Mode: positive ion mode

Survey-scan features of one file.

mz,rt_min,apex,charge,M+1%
115.963,7.42,1.8e1,-,-
143.958,7.43,1.3e1,-,-
102.014,7.44,1.7e1,-,-
142.960,7.44,6.1e0,-,-
139.030,7.44,6.1e0,-,-
111.520,7.46,1.1e1,-,-
236.935,7.46,7.1e0,-,-
114.972,7.47,1.4e1,-,-
401.179,7.48,7.1e0,-,-
140.948,7.48,6.7e0,-,-
111.985,7.49,2.6e1,-,-
139.984,7.49,1.7e1,-,-
113.015,7.49,8.1e0,-,-
112.960,7.50,1.8e1,-,-
130.012,7.50,1.2e1,-,-
159.960,7.50,1.0e1,-,-
141.960,7.51,5.5e1,-,-
238.063,7.51,1.8e1,-,-
154.994,7.52,2.1e1,-,-
102.094,7.52,9.1e0,-,-
143.966,7.52,8.1e0,-,-
267.061,7.54,2.7e1,-,-
135.116,7.55,2.9e1,-,-
169.979,7.55,1.7e1,-,-
685.442,7.56,5.6e1,-,-
177.127,7.56,5.0e1,-,-
213.154,7.56,4.9e1,-,-
507.368,7.56,3.3e1,-,-
151.113,7.56,1.9e1,-,-
259.209,7.56,1.8e1,-,-
388.164,7.56,1.7e1,-,-
156.964,7.56,9.4e0,-,-
597.300,7.56,9.1e0,-,-
117.067,7.56,9.0e0,-,-
193.117,7.56,7.1e0,-,-
159.118,7.57,4.2e1,-,-
362.293,7.57,3.9e1,-,-
613.294,7.57,3.2e1,-,-
107.088,7.57,1.2e1,-,-
179.140,7.57,1.2e1,-,-
121.100,7.57,9.1e0,-,-
389.164,7.58,2.7e1,-,-
178.128,7.58,1.4e1,-,-
125.096,7.58,7.1e0,-,-
612.300,7.59,3.6e1,-,-
117.962,7.59,8.1e0,-,-
176.074,7.59,7.7e0,-,-
165.124,7.59,3.2e1,-,-
111.516,7.59,1.2e1,-,-
596.284,7.59,1.1e1,-,-
241.892,7.59,1.1e1,-,-
112.516,7.59,8.1e0,-,-
196.144,7.60,3.0e1,-,-
184.978,7.61,1.2e1,-,-
425.200,7.61,9.1e0,-,-
113.967,7.62,4.6e1,-,-
155.114,7.62,6.5e0,-,-
367.153,7.63,2.7e1,-,-
139.988,7.63,1.4e1,-,-
125.089,7.64,9.1e0,-,-
102.014,7.64,8.1e0,-,-
387.168,7.64,5.5e1,-,-
362.285,7.64,4.2e1,-,-
112.016,7.64,3.5e1,-,-
386.163,7.64,2.5e1,-,-
133.099,7.65,3.6e1,-,-
151.114,7.65,2.0e1,-,-
109.102,7.65,1.3e1,-,-
569.353,7.66,3.9e1,-,-
135.115,7.66,3.7e1,-,-
868.405,7.66,8.5e0,-,-
100.510,7.67,1.2e1,-,-
113.095,7.68,7.1e0,-,-
119.088,7.69,2.6e1,-,-
113.014,7.69,8.1e0,-,-
112.014,7.69,2.5e1,-,-
239.070,7.69,2.1e1,-,-
145.934,7.69,7.7e0,-,-
273.081,7.70,2.2e1,-,-
111.521,7.70,9.1e0,-,-
111.984,7.71,1.7e1,-,-
139.993,7.71,1.2e1,-,-
156.973,7.71,1.0e1,-,-
100.008,7.73,7.1e0,-,-
115.966,7.74,1.7e1,-,-
277.092,7.75,1.7e1,-,-
114.975,7.75,1.1e1,-,-
180.145,7.75,4.3e1,-,-
267.114,7.75,3.4e1,-,-
140.952,7.77,7.1e0,-,-
145.929,7.79,1.0e1,-,-
130.009,7.80,2.0e1,-,-
156.965,7.81,1.8e1,-,-
184.989,7.81,1.3e1,-,-
143.038,7.81,1.0e1,-,-
137.994,7.81,1.0e1,-,-
154.989,7.82,2.6e1,-,-
139.983,7.82,1.5e1,-,-
149.955,7.82,9.0e0,-,-
141.958,7.83,4.6e1,-,-
